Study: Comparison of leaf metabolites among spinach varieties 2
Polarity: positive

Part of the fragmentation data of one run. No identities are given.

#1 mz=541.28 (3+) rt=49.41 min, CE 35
<Mz>491.55 498.09 509.99 525.88 680.11 736.80 737.44</Mz>
<height>1694 480 1073 424 506 10000 3125</height>

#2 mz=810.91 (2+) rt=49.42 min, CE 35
<Mz>666.16 680.07 680.89 722.30 723.05 727.80 736.62 737.56 788.15 793.19 801.76 994.48 1065.48 1164.55 1165.50 1221.58</Mz>
<height>1239 4651 545 731 818 527 10000 545 2396 961 601 471 808 1998 1049 665</height>

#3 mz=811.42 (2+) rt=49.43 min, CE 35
<Mz>666.20 680.23 681.10 722.77 723.61 728.08 736.79 737.55 788.34 789.10 793.72 801.83 1065.49 1066.59 1164.56 1165.58 1166.54 1222.49</Mz>
<height>936 5176 1385 979 437 566 10000 2483 1490 737 759 629 540 502 895 1616 493 817</height>

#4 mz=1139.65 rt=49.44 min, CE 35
<Mz>1010.51 1081.59 1121.66</Mz>
<height>403 10000 3823</height>

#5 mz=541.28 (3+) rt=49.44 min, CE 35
<Mz>491.50 509.89 680.17 736.77 737.46</Mz>
<height>1395 1150 434 10000 946</height>

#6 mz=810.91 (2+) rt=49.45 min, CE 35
<Mz>666.19 679.85 680.59 722.61 727.65 736.61 737.46 788.19 793.25 994.46 1065.52 1164.55 1165.60 1221.51 1222.52</Mz>
<height>1250 2949 2102 1122 510 10000 1164 2123 656 424 847 1597 989 664 508</height>

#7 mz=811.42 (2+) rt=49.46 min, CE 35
<Mz>666.22 666.89 680.18 681.10 722.79 723.50 727.94 736.76 737.50 788.50 793.25 794.21 802.24 995.58 1065.54 1066.49 1164.47 1165.53 1166.59 1221.64 1222.54</Mz>
<height>834 499 5723 1783 1212 680 695 10000 3928 2244 863 952 596 434 635 739 1093 1886 743 440 777</height>

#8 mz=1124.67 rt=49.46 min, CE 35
<Mz>994.66 995.67 1038.67 1065.66 1066.63 1105.68 1106.66</Mz>
<height>632 677 463 8589 10000 1859 2466</height>

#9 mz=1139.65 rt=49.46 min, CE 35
<Mz>1010.51 1081.58 1121.61</Mz>
<height>445 10000 3799</height>

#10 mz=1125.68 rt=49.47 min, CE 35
<Mz>996.78 1066.57 1067.65 1097.70 1106.65 1107.64</Mz>
<height>566 6792 10000 414 1385 2712</height>

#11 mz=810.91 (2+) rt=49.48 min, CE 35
<Mz>308.19 666.04 666.92 680.08 680.98 722.62 728.06 736.32 736.97 788.16 793.13 794.09 801.79 1065.49 1066.64 1164.54 1165.69 1221.59 1222.71</Mz>
<height>486 1536 486 7100 790 2727 732 10000 8472 4009 777 646 729 1389 521 2566 1405 931 616</height>

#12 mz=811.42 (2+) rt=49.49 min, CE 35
<Mz>665.82 666.58 680.28 681.05 722.81 727.80 736.72 737.52 788.51 793.86 802.17 1065.52 1066.40 1164.53 1165.56 1166.48 1222.59 1223.55</Mz>
<height>432 1510 6006 1373 1261 529 10000 3452 3008 1104 593 475 939 1262 1624 523 587 457</height>

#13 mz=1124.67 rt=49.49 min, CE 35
<Mz>994.62 995.61 1065.73 1066.65 1105.67 1106.71</Mz>
<height>800 622 10000 9131 2246 2238</height>

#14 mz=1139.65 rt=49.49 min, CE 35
<Mz>1010.55 1081.58 1121.63</Mz>
<height>439 10000 3875</height>

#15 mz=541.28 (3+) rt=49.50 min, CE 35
<Mz>491.57 509.98 525.95 736.92</Mz>
<height>1366 976 523 10000</height>

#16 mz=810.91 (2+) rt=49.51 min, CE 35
<Mz>665.90 666.64 680.08 722.68 736.57 737.41 788.16 793.00 793.85 1065.50 1066.60 1164.56 1165.58 1221.62</Mz>
<height>792 667 4844 1228 10000 1127 2103 551 406 797 435 1560 814 726</height>

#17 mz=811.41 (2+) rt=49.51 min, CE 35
<Mz>666.13 680.16 681.04 722.69 727.79 736.64 737.58 788.15 793.26 801.72 1065.55 1066.49 1164.55 1165.65 1221.52 1222.55</Mz>
<height>1460 4666 997 1306 654 10000 2448 2135 864 626 682 401 1545 1132 593 497</height>

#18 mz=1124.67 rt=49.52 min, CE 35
<Mz>994.59 995.63 1065.62 1066.62 1095.77 1105.66 1106.68</Mz>
<height>699 676 9038 10000 402 1965 2462</height>

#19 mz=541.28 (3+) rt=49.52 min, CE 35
<Mz>491.55 509.93 526.00 680.39 736.86</Mz>
<height>1213 679 643 452 10000</height>

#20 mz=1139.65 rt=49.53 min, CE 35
<Mz>1081.57 1121.61</Mz>
<height>10000 3916</height>

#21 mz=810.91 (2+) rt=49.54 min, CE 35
<Mz>666.10 680.06 680.91 722.33 723.12 727.74 736.60 737.47 788.19 793.20 1065.49 1066.54 1164.57 1165.58 1221.58 1222.55</Mz>
<height>1449 5625 485 676 710 510 10000 964 1729 727 859 416 1698 1052 657 447</height>

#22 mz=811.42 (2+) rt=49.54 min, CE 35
<Mz>666.13 679.82 680.47 681.45 722.65 723.43 727.70 736.32 737.04 737.91 788.12 789.04 793.22 794.00 802.00 1065.48 1066.47 1164.57 1165.60 1166.58 1221.55 1222.58</Mz>
<height>1427 3574 5010 464 1765 476 566 6660 10000 540 2637 690 938 1063 740 762 867 2064 1851 540 802 720</height>

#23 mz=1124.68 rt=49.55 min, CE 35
<Mz>994.49 995.60 1038.69 1065.70 1066.66 1105.73 1106.70</Mz>
<height>531 692 437 7520 10000 1570 2426</height>

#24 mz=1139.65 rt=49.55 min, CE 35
<Mz>1010.64 1081.60 1121.64</Mz>
<height>411 10000 3696</height>

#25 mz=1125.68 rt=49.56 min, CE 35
<Mz>995.61 996.64 1066.62 1067.67 1106.69 1107.66</Mz>
<height>697 556 10000 8237 2218 2427</height>

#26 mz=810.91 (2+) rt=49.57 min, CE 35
<Mz>666.09 671.26 680.10 680.96 722.69 727.73 736.38 737.00 788.07 793.65 801.83 994.55 1065.50 1066.54 1164.51 1165.61 1221.59 1222.56</Mz>
<height>1884 453 7832 668 1616 521 10000 8584 3052 1159 465 783 1273 570 2544 1512 1137 861</height>

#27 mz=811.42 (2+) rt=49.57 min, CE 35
<Mz>666.64 680.11 681.00 722.72 727.91 736.66 737.44 788.19 789.05 793.26 794.12 801.92 1065.48 1164.48 1165.54 1221.60 1222.57</Mz>
<height>992 4575 1309 1252 598 10000 2389 2031 426 506 472 552 585 1385 1257 678 453</height>

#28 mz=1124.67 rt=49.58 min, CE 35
<Mz>994.63 995.62 1065.72 1066.63 1105.70 1106.70</Mz>
<height>838 711 9980 10000 2096 2678</height>

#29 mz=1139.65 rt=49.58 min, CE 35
<Mz>1010.60 1053.59 1081.60 1121.63</Mz>
<height>426 427 10000 3914</height>

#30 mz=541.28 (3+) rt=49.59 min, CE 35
<Mz>491.54 509.96 525.90 680.40 736.78 737.53</Mz>
<height>1631 886 417 590 10000 995</height>

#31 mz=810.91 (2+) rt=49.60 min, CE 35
<Mz>308.25 666.06 679.88 680.51 722.65 727.66 736.37 737.00 788.12 792.96 793.67 801.80 994.43 1065.56 1066.47 1164.58 1165.61 1221.54 1222.62</Mz>
<height>421 2362 5259 3613 1835 609 10000 7173 3188 702 1124 536 671 1351 656 3201 1182 1056 848</height>

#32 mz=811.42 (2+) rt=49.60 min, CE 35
<Mz>666.32 680.21 680.96 722.75 723.53 727.74 728.58 736.34 737.03 737.95 788.22 789.14 793.73 802.09 1065.48 1066.60 1164.50 1165.52 1166.55 1221.51 1222.58</Mz>
<height>2151 5898 1912 1730 443 671 424 5786 10000 428 2559 522 884 853 848 608 1694 1868 474 812 674</height>

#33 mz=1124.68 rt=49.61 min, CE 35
<Mz>994.61 995.64 1037.68 1065.71 1066.64 1105.66 1106.69</Mz>
<height>707 612 416 10000 8594 2188 2218</height>

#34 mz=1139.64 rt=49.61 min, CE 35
<Mz>1010.57 1081.60 1121.66</Mz>
<height>468 10000 3711</height>

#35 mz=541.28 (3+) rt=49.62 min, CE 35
<Mz>491.62 509.93 526.11 680.34 736.98</Mz>
<height>1160 1199 652 475 10000</height>

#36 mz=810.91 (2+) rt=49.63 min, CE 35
<Mz>665.87 666.67 680.10 681.07 722.66 727.70 736.62 737.49 788.12 793.20 994.41 1065.45 1066.46 1164.52 1165.51 1221.64 1222.62</Mz>
<height>967 493 5361 636 1648 655 10000 959 1641 798 415 852 440 1964 1132 739 415</height>

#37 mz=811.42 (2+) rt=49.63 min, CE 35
<Mz>666.16 680.21 680.90 722.60 723.27 728.21 736.47 737.15 788.50 793.32 794.21 802.20 1065.60 1066.50 1164.53 1165.55 1166.56 1222.62 1223.53</Mz>
<height>1366 4976 1520 511 720 698 4382 10000 2120 477 895 1125 711 487 1310 1705 526 894 407</height>

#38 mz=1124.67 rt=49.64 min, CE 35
<Mz>994.61 995.73 1065.64 1066.64 1105.66 1106.66</Mz>
<height>757 637 10000 9888 2191 2498</height>

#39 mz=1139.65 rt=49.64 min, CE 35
<Mz>1081.59 1121.62</Mz>
<height>10000 3799</height>

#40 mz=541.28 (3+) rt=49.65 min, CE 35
<Mz>491.60 510.09 526.00 736.95</Mz>
<height>1191 844 656 10000</height>

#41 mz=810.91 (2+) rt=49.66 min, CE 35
<Mz>666.03 679.81 680.47 722.58 736.57 737.39 787.99 788.72 793.19 994.45 1065.46 1164.60 1165.50 1221.58 1222.64</Mz>
<height>1578 2712 2446 1225 10000 1213 1267 858 750 467 787 1458 983 745 422</height>

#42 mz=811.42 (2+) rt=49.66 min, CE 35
<Mz>666.18 680.23 681.12 722.98 728.16 736.79 737.53 787.95 788.61 793.79 801.81 1065.56 1066.45 1164.57 1165.52 1166.50 1221.65 1222.59</Mz>
<height>1368 5645 1438 1580 500 10000 2837 793 1472 971 594 530 654 1092 1517 486 532 645</height>

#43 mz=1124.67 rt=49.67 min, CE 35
<Mz>994.60 995.61 1038.63 1065.68 1066.65 1105.68 1106.68</Mz>
<height>758 711 401 9399 10000 2395 2434</height>

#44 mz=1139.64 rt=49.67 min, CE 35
<Mz>1010.62 1081.57 1121.59</Mz>
<height>436 10000 3877</height>

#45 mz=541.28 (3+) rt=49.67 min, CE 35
<Mz>491.55 509.91 525.75 736.82</Mz>
<height>1404 983 536 10000</height>

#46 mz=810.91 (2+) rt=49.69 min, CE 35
<Mz>666.06 679.80 680.46 722.67 736.58 737.45 788.09 793.21 801.80 1065.56 1066.64 1164.56 1165.60 1221.59 1222.60</Mz>
<height>1359 2935 2491 1348 10000 1108 2306 815 403 693 431 1525 842 657 435</height>

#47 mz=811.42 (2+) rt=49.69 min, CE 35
<Mz>666.22 680.13 680.96 722.76 723.42 727.73 736.36 737.10 788.26 789.12 793.69 801.77 1065.52 1066.49 1164.53 1165.54 1166.51 1221.60 1222.60</Mz>
<height>1493 5449 1365 1436 442 487 5171 10000 2288 543 898 569 873 659 1541 1426 509 658 588</height>

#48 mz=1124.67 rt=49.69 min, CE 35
<Mz>994.70 995.70 1065.62 1066.65 1105.67 1106.75</Mz>
<height>567 584 5562 10000 1131 2361</height>

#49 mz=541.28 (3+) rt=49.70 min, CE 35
<Mz>491.62 510.03 525.84 680.28 736.41 737.06</Mz>
<height>1565 1093 594 555 2386 10000</height>

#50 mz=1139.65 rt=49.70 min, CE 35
<Mz>1010.65 1081.61 1121.63</Mz>
<height>421 10000 3850</height>

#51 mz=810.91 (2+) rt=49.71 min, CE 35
<Mz>308.29 439.21 666.11 666.98 679.84 680.46 722.64 727.96 736.30 736.91 737.55 788.20 789.02 793.21 801.72 994.47 1065.47 1066.55 1164.57 1165.60 1221.49 1222.69</Mz>
<height>493 467 2223 568 5527 4934 2744 947 10000 8896 1776 2957 641 1051 677 489 1396 743 2673 1794 825 948</height>

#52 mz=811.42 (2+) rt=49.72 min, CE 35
<Mz>666.14 666.91 680.15 681.07 722.37 723.13 727.87 736.65 737.52 787.86 788.58 793.30 794.17 801.86 1065.52 1066.47 1164.56 1165.54 1166.46 1221.58 1222.58</Mz>
<height>1306 458 5093 1130 548 1237 516 10000 2646 793 1992 972 830 488 677 532 1305 1212 446 544 618</height>

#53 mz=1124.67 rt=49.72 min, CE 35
<Mz>995.64 1038.70 1065.64 1066.63 1096.69 1105.65 1106.70</Mz>
<height>592 413 4275 10000 474 853 2490</height>

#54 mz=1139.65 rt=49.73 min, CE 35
<Mz>1010.53 1081.58 1121.55</Mz>
<height>465 10000 3699</height>

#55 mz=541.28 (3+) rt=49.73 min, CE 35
<Mz>491.65 509.93 525.78 736.82 737.59</Mz>
<height>1230 1120 629 10000 1157</height>

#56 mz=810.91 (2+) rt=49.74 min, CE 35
<Mz>666.10 680.09 681.03 722.64 727.70 736.56 737.45 788.15 793.15 1065.44 1164.50 1165.61 1221.56 1222.54</Mz>
<height>1445 4731 537 1190 508 10000 1185 1459 620 610 1504 767 759 489</height>

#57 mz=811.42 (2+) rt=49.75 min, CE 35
<Mz>666.15 679.83 680.52 722.39 723.00 728.12 736.32 737.10 788.17 789.08 793.12 793.94 801.83 1065.56 1066.54 1164.57 1165.65 1166.74 1221.66 1222.57</Mz>
<height>1443 2377 4204 746 869 629 4729 10000 1945 842 694 536 605 778 745 1436 1420 650 613 554</height>

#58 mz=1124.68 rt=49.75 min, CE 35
<Mz>994.61 995.62 1038.67 1065.63 1066.63 1096.62 1105.68 1106.71</Mz>
<height>647 737 415 8271 10000 463 1921 2551</height>

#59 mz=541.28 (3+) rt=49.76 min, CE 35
<Mz>491.57 497.95 509.97 525.79 680.22 736.78 737.40</Mz>
<height>1847 666 1098 465 698 10000 2874</height>

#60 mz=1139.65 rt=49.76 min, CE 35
<Mz>1010.54 1081.58 1121.59</Mz>
<height>449 10000 4045</height>

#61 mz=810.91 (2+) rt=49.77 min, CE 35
<Mz>666.12 680.10 681.00 722.37 723.05 736.58 737.44 787.86 788.53 793.31 1065.45 1164.51 1165.52 1221.58</Mz>
<height>1340 5010 430 845 728 10000 660 1074 803 823 604 1515 892 780</height>

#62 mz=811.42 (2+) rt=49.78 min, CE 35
<Mz>666.20 679.87 680.56 722.78 723.62 736.70 737.55 788.23 788.94 793.27 794.08 801.93 994.41 1065.46 1066.49 1164.55 1165.51 1166.56 1221.56 1222.58</Mz>
<height>1163 2029 3535 1273 432 10000 2328 1619 676 717 692 632 413 765 597 1342 1213 480 553 550</height>

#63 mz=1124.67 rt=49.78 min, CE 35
<Mz>995.58 1065.64 1066.64 1096.79 1105.68 1106.67</Mz>
<height>637 3491 10000 429 654 2419</height>
